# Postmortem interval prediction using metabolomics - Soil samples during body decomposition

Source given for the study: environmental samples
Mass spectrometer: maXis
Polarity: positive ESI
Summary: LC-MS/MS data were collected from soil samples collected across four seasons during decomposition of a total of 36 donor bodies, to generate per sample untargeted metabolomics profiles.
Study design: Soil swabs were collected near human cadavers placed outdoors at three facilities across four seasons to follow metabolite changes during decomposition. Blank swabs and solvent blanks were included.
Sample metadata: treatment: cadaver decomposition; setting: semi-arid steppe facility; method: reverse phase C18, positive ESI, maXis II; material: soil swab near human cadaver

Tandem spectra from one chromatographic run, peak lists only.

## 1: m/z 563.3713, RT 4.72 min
199.1175/814
227.1044/728
227.1291/1041
337.1051/1394
351.1913/626
351.2189/893
353.1012/1598
365.1381/1128
415.2470/1065
442.2139/658
543.2985/595
561.2500/775
561.2798/908
563.3738/10000

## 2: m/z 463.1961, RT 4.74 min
118.0907/750
149.0611/656
165.0343/637
233.1309/609
254.1202/628
261.1149/834
277.1448/581
277.1732/656
347.1094/740
349.1813/721
447.2421/619
461.1777/731
461.2386/1575
463.1927/10000

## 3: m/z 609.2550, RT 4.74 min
210.1392/1016
227.1283/1224
269.1485/942
337.1025/3071
338.1127/1346
339.1263/918
365.1280/1726
366.1463/1346
369.1721/1248
489.2116/1677
549.2041/1383
549.2432/942
607.3378/1041
609.2480/10000

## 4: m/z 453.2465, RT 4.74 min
84.0473/1143
123.0687/977
163.1190/811
165.0867/878
182.0439/1060
250.1478/1043
262.2051/1093
307.1521/1060
315.1163/844
320.7963/911
436.1235/861
451.1926/1143
451.2458/2351
453.2515/10000

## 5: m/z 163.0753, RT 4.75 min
105.0293/2181
106.0335/1135
131.0762/768
145.0679/1327
163.0729/10000

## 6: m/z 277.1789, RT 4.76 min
91.0484/947
105.0377/995
123.1140/610
125.0838/770
137.1332/1412
151.1484/1155
162.0966/1284
175.1424/739
182.0713/963
199.0809/835
242.1659/1011
275.1365/818
275.2871/1702
277.1778/10000

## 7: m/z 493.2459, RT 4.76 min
101.0666/5563
125.1050/5462
165.1101/6699
199.0988/6387
235.0137/6287
243.1805/5462
285.2010/5462
307.1364/5975
314.2025/7111
323.1450/5563
385.2213/5462
432.1874/6699
491.2331/9272
491.2831/10000

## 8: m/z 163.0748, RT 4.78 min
105.0358/6006
163.0768/10000

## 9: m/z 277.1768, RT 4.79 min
95.0743/3811
123.0922/1031
135.1122/1146
187.0240/1089
187.1449/1433
189.0654/1060
217.0771/1461
221.1085/1490
233.1249/1433
235.1735/1261
241.1535/1376
257.2474/1089
266.1303/2263
277.1743/10000

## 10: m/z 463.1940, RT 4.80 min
163.0317/397
178.1262/324
233.0762/387
243.0666/424
243.0873/696
255.1456/460
256.1626/335
269.1366/649
347.0847/523
420.1341/324
443.2128/544
443.2625/424
461.2036/408
463.1903/10000

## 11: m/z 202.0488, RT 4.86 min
109.0834/763
141.0917/2881
202.0472/10000

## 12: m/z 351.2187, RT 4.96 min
95.0870/2444
125.1222/1508
149.0606/1548
183.1045/1202
207.0515/998
207.1326/1283
211.0942/1100
235.1423/1466
309.1201/1466
327.1313/1202
333.2958/1222
345.1704/998
349.1950/1569
351.2135/10000

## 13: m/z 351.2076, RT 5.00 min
121.1001/1317
160.0934/1195
185.0084/1342
185.1232/1537
211.0741/1342
213.0343/1342
235.0742/1268
251.0901/1366
251.1317/1537
331.1839/1171
349.1402/2390
349.1624/2292
349.2010/2683
351.2114/10000

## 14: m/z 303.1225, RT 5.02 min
99.0711/1202
105.0255/1329
137.0534/1765
149.0391/2123
150.0054/1254
163.0338/1714
163.0828/2812
237.1546/1151
267.1692/1227
282.1288/1534
284.1891/1049
295.0539/1049
301.1017/1406
303.1212/10000

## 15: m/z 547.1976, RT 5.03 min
107.0829/601
233.0768/2295
307.0912/1377
307.1412/504
308.0929/595
337.0211/572
337.1040/10000
338.1087/2465
339.1093/550
365.1360/748
369.2301/1014
387.2372/1094
527.3469/510
529.3232/476

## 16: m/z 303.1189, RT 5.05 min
155.1024/10000
173.0877/5890
187.0500/4934
193.1452/7123
205.1175/3288
227.1182/8493
228.0727/5753
245.1022/5890
261.0967/5480
263.1523/6850
267.1100/4383
268.9737/2467
285.2162/4383

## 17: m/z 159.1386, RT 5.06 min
89.0579/3650
90.0551/1170
103.0721/3203
117.0808/1058
117.0979/1838
141.0800/2423
159.1404/10000

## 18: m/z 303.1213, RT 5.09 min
95.0526/902
97.0896/700
119.0795/902
125.1256/1027
191.1239/933
197.0833/1058
203.1817/560
215.0107/1089
219.0465/1151
243.2262/653
267.2043/389
285.1413/731
301.1823/498
303.1227/10000

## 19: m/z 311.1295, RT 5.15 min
95.0900/1978
137.0629/1208
141.0846/1172
163.0769/1740
188.1178/1410
217.1933/1080
219.1475/1080
230.1387/1172
275.2053/1520
277.2077/1740
291.1814/1337
293.2099/2399
295.2236/2783
311.1271/10000

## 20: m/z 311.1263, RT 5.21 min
157.0425/1949
159.1256/1595
165.0777/1848
189.1167/1823
195.0998/1544
245.2006/2810
263.0747/1671
277.2255/2076
291.1907/3164
292.2002/3645
293.2168/1671
295.2303/10000
309.1959/3469
311.1292/7471

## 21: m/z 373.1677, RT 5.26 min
149.0584/7331
163.0771/7880
179.0713/10000
179.1018/3288
195.0662/7398
213.1256/4385
214.1221/4247
269.1609/3973
277.2125/6508
333.1994/3492
337.2350/3288
355.2887/3492
357.2387/6234
371.2920/3629

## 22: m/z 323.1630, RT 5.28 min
151.0719/1277
172.0838/841
176.0827/1066
177.0762/1216
177.1042/1967
185.1001/2283
188.0934/871
237.0270/931
263.1304/991
308.1286/901
321.0728/1802
321.1071/5239
321.1993/4414
323.1661/10000

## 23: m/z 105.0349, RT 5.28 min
104.1073/1381
105.0087/1656
105.0346/10000

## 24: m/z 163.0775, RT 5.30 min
105.0341/10000
106.0376/2064
107.8497/808
123.0819/2153

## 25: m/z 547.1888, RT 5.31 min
106.0666/431
226.1464/431
233.0800/1918
336.9968/613
337.1068/10000
337.2334/692
338.1102/3145
373.2231/555
545.3160/737
545.3459/1246

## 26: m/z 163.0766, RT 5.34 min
105.0288/1564
106.0650/301
163.0775/10000

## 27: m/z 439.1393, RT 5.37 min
83.0534/3284
123.0502/2488
124.0861/5024
170.0660/2537
268.0416/2588
279.2249/3384
297.1734/3235
337.1117/2837
361.1695/2588
393.2531/2637
419.3229/3083
421.2788/2935
437.2784/3931
439.1353/10000

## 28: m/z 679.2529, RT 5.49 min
337.1042/5352
338.1045/1025
363.1130/501
365.1356/10000
366.1390/2295
367.1451/487

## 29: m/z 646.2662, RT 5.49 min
149.0615/3945
150.0654/822
315.1236/4050
316.1273/1738
331.1860/436
332.1487/1523
335.2191/648
337.1037/10000
338.1103/642

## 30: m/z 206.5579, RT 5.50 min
105.0359/10000
137.1365/2181
161.0107/545
180.0061/1484
189.1647/1515
196.9998/2030
198.0212/1606

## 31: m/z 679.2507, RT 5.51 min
337.1051/6709
338.1052/1315
365.1363/10000
366.1393/3154
367.1357/442

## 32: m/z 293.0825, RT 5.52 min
93.0701/307
149.0461/572
149.0701/719
159.1214/356
201.1189/265
211.0297/237
257.1904/293
261.0819/363
274.1133/377
275.1922/258
277.2055/426
279.0519/377
291.2727/321
293.0784/10000

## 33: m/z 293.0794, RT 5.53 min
109.0950/327
135.1192/356
137.0954/378
149.0496/396
149.0626/562
149.0989/298
157.0875/459
211.1368/413
275.1741/396
277.1905/287
277.2116/510
291.1620/464
291.2005/642
293.0796/10000

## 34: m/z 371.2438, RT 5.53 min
125.0973/1198
127.1133/1360
149.0638/575
151.1033/641
171.0988/824
189.1130/757
196.1842/641
201.1580/623
227.0849/671
227.1134/795
245.1672/623
351.2054/575
354.3387/690
371.2383/10000

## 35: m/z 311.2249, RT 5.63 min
128.1134/1375
157.1216/1327
163.1190/1375
189.1146/1682
204.1188/1516
230.1571/1470
253.1494/3081
257.1900/1777
275.2006/1943
293.2135/10000
294.1362/1422
294.2130/1991
295.2287/2062
311.2211/3459

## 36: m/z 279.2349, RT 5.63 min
81.0635/3762
91.0529/2772
95.0679/3415
109.1074/2772
152.1083/2524
157.0885/2325
162.9432/2623
191.1061/2871
193.1512/2524
204.0963/2921
221.1129/3563
222.8858/3315
233.2254/3415
279.2349/10000

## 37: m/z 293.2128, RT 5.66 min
95.0847/10000
122.0988/3910
147.0896/4512
156.9745/3608
162.1137/5038
163.0776/4887
169.0813/6840
177.0546/4059
249.0462/3835
253.1375/9925
259.1566/3910
277.2147/6165
291.1455/3910
291.2040/8646

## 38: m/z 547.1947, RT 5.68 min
233.0815/1584
337.1049/10000
338.1035/1606
545.3555/1562

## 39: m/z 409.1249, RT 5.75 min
143.1089/615
239.1232/777
253.1156/719
257.0252/789
275.2019/719
283.1522/731
293.2140/765
351.1319/1021
369.0813/754
407.0269/615
407.1261/626
407.1534/812
407.2506/615
409.1215/10000

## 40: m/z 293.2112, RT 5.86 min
99.0743/10000
125.0543/7762
157.0877/6419
164.0395/8210
185.0426/9853
193.1551/7314
211.1548/7909
215.9479/6419
231.1758/10000
231.2218/5524
253.1838/5671
259.0156/7909
275.1882/5076
291.2283/6867

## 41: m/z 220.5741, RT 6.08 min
105.0348/2405
106.0344/1104
163.0170/495
163.0768/10000
164.0776/433
203.0868/485
214.9980/403
215.0261/774

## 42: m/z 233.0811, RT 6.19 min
101.0220/908
105.0343/1064
137.1404/1064
160.9971/845
179.0033/673
197.0172/548
215.0194/1659
216.0331/1080
233.0783/10000

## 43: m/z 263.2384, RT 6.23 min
109.0997/1816
123.1205/875
141.1181/964
149.1341/1076
163.1457/1144
165.1669/852
179.0358/426
189.1727/1390
195.1649/1144
207.0906/1031
245.2116/2803
245.2316/2847
261.1182/1009
263.2415/10000

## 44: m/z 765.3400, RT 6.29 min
365.1344/10000
366.1413/2128
423.1934/3416
424.2001/840

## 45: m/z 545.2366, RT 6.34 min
105.0348/691
149.0588/3191
150.0661/1470
163.0324/490
163.0760/10000
164.0803/1194
193.0871/2004
307.1123/1790
337.1018/1357
365.1657/1000
379.1806/480

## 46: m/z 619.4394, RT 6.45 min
133.0926/117
176.0794/100
230.1245/120
261.1109/99
319.1708/180
319.2232/1196
320.2263/1145
321.1825/117
321.2281/356
337.1124/148
539.2798/107
616.5029/111
617.4181/1000
619.4361/10000

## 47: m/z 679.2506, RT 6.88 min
337.1042/5337
338.1128/767
365.1356/10000
366.1331/2025
677.4756/3501

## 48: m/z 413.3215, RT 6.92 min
95.0861/403
161.1302/309
173.0904/342
186.1333/398
219.1858/315
231.2543/342
250.2168/320
257.2065/326
280.2426/309
395.3669/812
397.3449/315
398.3011/320
411.3194/674
413.3245/10000

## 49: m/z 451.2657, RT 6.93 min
95.0793/1315
97.0595/1277
147.0673/1199
231.0620/1683
243.1644/1102
245.1762/1102
257.2348/1044
263.1737/1277
293.2171/1489
431.3365/1528
433.3286/1180
436.3003/1238
449.2573/2766
451.2663/10000

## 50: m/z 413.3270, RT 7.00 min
103.0399/223
123.0392/298
135.0977/231
164.1460/223
201.1647/331
215.1880/331
227.1813/351
308.2849/252
323.2211/264
374.2013/347
377.3570/240
396.3846/269
411.3632/922
413.3240/10000

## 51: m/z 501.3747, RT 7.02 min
155.0735/369
159.0414/532
159.0784/397
173.1069/461
175.1314/532
184.1814/348
196.1093/348
225.1479/497
233.1145/560
235.1328/425
385.2209/461
395.3631/411
499.2971/383
501.3763/10000

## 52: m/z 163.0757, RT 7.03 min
105.0359/4851
106.0287/1024
163.0719/10000

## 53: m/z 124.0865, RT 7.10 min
84.5472/2000
124.0854/10000

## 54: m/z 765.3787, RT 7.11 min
337.1055/4053
338.1012/721
451.2668/10000
452.2739/2246
453.2793/522

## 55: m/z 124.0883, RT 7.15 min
82.8822/1018
107.0627/1527
124.0877/10000

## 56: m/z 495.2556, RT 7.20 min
153.1172/596
163.1001/482
201.0791/490
265.1021/531
328.0752/923
439.1917/2418
440.1909/531
476.3012/531
477.3627/539
479.3267/670
479.3978/564
493.2141/645
493.3314/3684
495.2533/10000

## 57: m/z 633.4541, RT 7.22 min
160.1202/216
208.1647/206
233.0841/219
317.1663/193
319.1459/226
337.1042/426
365.1084/200
410.3057/216
441.3382/187
509.3832/187
524.4559/213
631.3230/216
631.4083/848
633.4566/10000

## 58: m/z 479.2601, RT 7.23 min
133.0688/1115
133.0916/1030
134.0852/963
181.0882/895
207.0850/895
207.1153/845
237.1649/1199
247.1731/1081
367.1366/1301
423.1783/1757
462.2961/1098
477.1701/1047
477.3191/2213
479.2614/10000

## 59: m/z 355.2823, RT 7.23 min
83.0839/1331
117.0783/1353
131.0564/1331
157.1023/1929
187.1575/1131
219.1187/1175
291.2343/887
313.2772/931
331.3056/3660
337.1922/975
338.3362/1042
353.0783/998
353.2617/865
355.2857/10000

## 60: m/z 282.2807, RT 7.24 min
95.0939/5000
97.1015/8542
114.0858/5417
135.1209/10000
141.1337/4688
163.1365/6460
167.1464/4688
169.1674/6875
176.1494/5627
185.1489/7084
195.1505/4688
195.1831/8332
227.0235/5939
266.2468/5729

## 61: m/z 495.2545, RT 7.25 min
89.0630/310
205.1976/315
229.0887/320
306.2162/286
383.1237/729
439.1877/1035
439.3207/320
449.3409/281
476.3352/291
480.3821/334
492.3449/277
493.2686/510
493.3268/2881
495.2514/10000

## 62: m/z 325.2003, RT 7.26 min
111.0857/607
150.8143/282
153.1223/641
185.1546/470
186.2210/461
195.1762/350
233.2043/367
241.1433/291
251.2296/461
265.2219/291
265.2538/393
289.1878/350
307.3039/573
325.1993/10000

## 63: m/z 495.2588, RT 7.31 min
99.0682/1262
205.0122/1077
295.2266/1582
315.1882/1161
365.1230/1465
365.1872/1465
385.1523/2593
393.1838/1465
417.2862/1061
441.2213/2256
457.3447/1212
479.3946/2559
493.3320/1246
495.2582/10000

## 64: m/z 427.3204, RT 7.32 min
97.1052/5230
111.1202/5966
173.1488/6609
193.1915/5598
227.1079/5874
243.1115/7341
244.1806/5322
265.1828/6241
301.2520/5690
340.2728/6881
341.2760/5414
353.2816/5414
425.3240/10000
425.3488/5782

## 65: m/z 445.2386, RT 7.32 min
175.1374/1066
179.0687/1552
234.0919/1348
334.1040/1442
389.1659/2383
393.2592/1019
425.3454/1191
426.3160/1458
427.3321/1301
427.3690/1270
430.3780/1097
443.3009/3167
443.3318/3745
445.2357/10000

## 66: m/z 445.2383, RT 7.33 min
97.0964/2733
98.0580/2559
101.0584/3113
188.1495/2733
287.0961/2976
287.2085/3391
289.1183/3183
315.1048/2594
372.1881/2768
389.1731/2907
391.3353/3011
427.3396/5397
443.2449/2837
443.3339/10000

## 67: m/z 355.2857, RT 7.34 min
97.0295/1059
99.0608/1428
133.0993/1084
163.1505/1108
169.1043/2118
177.1581/1133
230.1505/1207
239.1795/1035
246.2277/1108
261.1689/1084
314.2885/1035
331.2824/1133
353.2577/2340
355.2825/10000

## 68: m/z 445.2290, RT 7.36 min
179.0606/2354
233.0672/1550
253.0747/1471
269.1987/1765
315.0988/4197
358.2442/1604
388.3400/1631
389.1537/1871
391.3717/1925
407.3050/1792
409.3549/1604
411.3704/2406
442.2950/2673
443.3144/10000

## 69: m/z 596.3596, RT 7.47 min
175.1365/1681
180.9827/6553
235.0016/6074
259.0440/1338
262.9906/10000
281.0073/2092
293.1058/1749
293.2203/1355
297.2421/1423
319.0610/3123
375.1232/1732
579.2637/1527
579.3278/6260
580.3262/2812

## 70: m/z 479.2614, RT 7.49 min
123.1213/1028
140.0914/1042
144.1104/750
209.1180/889
215.1398/806
227.0822/917
293.1584/847
309.1697/778
367.1426/1278
423.1773/1125
460.3453/1014
462.3476/806
477.3009/958
479.2546/10000

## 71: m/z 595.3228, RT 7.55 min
99.0054/6456
100.0878/4947
121.0998/3905
155.0683/4009
180.9890/8848
237.0544/5572
237.1855/4323
350.1748/3802
396.3514/3749
409.1175/8122
437.2219/3646
465.1877/10000
521.2437/3696
579.3209/4530

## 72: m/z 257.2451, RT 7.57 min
91.0494/4464
95.0878/7269
97.1042/10000
99.1079/6281
103.0635/5041
143.1169/2810
149.1284/5455
164.0700/5951
165.0507/4875
187.1327/3304
187.1496/2232
205.1875/3223
238.1930/4049
239.1316/7768

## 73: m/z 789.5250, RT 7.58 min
277.2381/348
309.2766/847
337.1042/519
365.1462/802
401.3064/383
410.3032/338
447.2881/398
475.3298/323
507.2835/378
551.3148/681
552.3177/610
786.4954/323
787.4697/403
789.5295/10000

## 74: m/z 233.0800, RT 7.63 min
162.9911/689
233.0817/10000

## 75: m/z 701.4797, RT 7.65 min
119.0890/703
160.1460/761
173.0878/750
178.7802/901
201.1054/773
261.1104/632
299.1746/784
319.1911/656
338.1074/714
419.2238/691
458.2739/644
625.3453/656
699.4329/679
701.4877/10000

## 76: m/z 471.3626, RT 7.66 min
159.1193/576
161.1294/791
175.1016/566
177.0900/547
211.1135/566
213.1671/713
261.1140/1494
288.1644/615
323.2501/908
425.3330/879
451.3120/742
453.3348/1611
469.3452/840
471.3645/10000

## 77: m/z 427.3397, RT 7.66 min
99.0455/773
137.1364/819
149.1134/682
167.0734/728
175.1123/682
244.2082/717
253.1981/899
298.1390/807
365.1565/671
407.3523/1081
409.3335/899
411.3322/785
411.3547/865
427.3393/10000

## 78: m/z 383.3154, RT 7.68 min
93.0597/618
109.0623/582
109.1090/643
165.1593/728
185.1303/970
199.0213/509
239.2346/1140
295.2407/582
311.2530/667
363.2467/570
366.3269/788
366.3715/1042
381.3696/521
383.3116/10000

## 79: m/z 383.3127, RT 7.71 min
109.0616/646
127.0703/712
173.1284/790
201.1617/817
202.0327/527
205.0161/540
207.0199/566
239.2229/646
250.0510/646
272.0505/553
338.3452/580
381.1469/975
381.3430/527
383.3082/10000

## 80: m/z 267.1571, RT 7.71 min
95.0901/6699
230.1004/1607
235.1689/3037
249.1467/982
249.2521/1429
265.2622/10000

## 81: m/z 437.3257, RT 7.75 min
167.1023/1085
173.1382/673
200.1576/868
225.1700/716
237.1270/1215
281.1979/684
311.2753/1843
312.2717/1226
325.2903/662
331.2990/618
391.3604/737
435.2239/727
435.2882/694
437.3259/10000

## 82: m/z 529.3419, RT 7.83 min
189.0906/2271
195.0670/4785
245.1284/4294
251.0569/8374
251.1293/2484
269.0653/4631
270.0748/2271
325.0873/2668
325.1226/10000
327.1259/3191
381.1372/2852
381.1989/5459
455.2699/3252
510.3813/2271

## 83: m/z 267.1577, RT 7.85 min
191.0928/511
267.1561/10000

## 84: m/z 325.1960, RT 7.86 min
153.1240/981
154.9686/677
171.1245/812
247.1944/406
269.1457/1168
285.1161/846
308.1946/609
323.2332/778
325.1979/10000

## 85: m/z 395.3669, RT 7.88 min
109.0928/1423
119.0863/1024
131.0873/1267
133.1067/1180
149.1242/1146
159.1134/2917
173.1274/1337
195.1265/1024
235.1513/1284
255.2155/2812
316.2890/1146
377.2743/1267
393.3564/2188
395.3650/10000

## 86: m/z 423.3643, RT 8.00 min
147.1030/6878
160.1068/7919
180.9925/10000
185.1399/6982
186.0555/5730
198.9994/5522
207.1622/6667
213.0903/5522
216.1948/6148
230.1910/5626
269.2289/5833
367.1898/6982
368.3098/5833
421.2760/8230

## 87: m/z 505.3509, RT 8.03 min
131.0705/10000
151.0968/7162
175.0929/6621
193.1233/5947
215.2403/4594
235.1655/4729
263.1555/5947
305.2865/4459
315.2709/5000
342.2994/5677
465.2886/4594
468.3587/6759
502.3318/6759
503.3076/5271

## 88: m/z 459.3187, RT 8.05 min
107.0851/98
179.0736/136
181.1172/136
275.2707/175
303.2273/160
321.2412/98
345.1558/143
369.2605/141
369.3505/102
376.2106/109
429.2741/132
457.2858/170
457.3362/158
459.3225/10000

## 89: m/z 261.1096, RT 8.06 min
119.1087/531
261.1088/10000

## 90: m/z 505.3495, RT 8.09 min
174.0561/484
247.0911/538
251.1147/429
269.1523/730
332.3414/465
339.2079/420
424.3223/493
461.3171/456
463.3138/1241
463.3564/867
484.3063/356
491.4020/392
503.3878/447
505.3498/10000

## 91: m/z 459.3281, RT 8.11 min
165.0842/1940
191.1885/2122
193.0888/2030
221.1624/2000
264.2085/1788
287.2353/1727
337.1422/1666
412.3756/1758
421.3586/1666
422.3442/2849
439.3699/5698
440.3588/4575
457.3664/7998
459.3342/10000
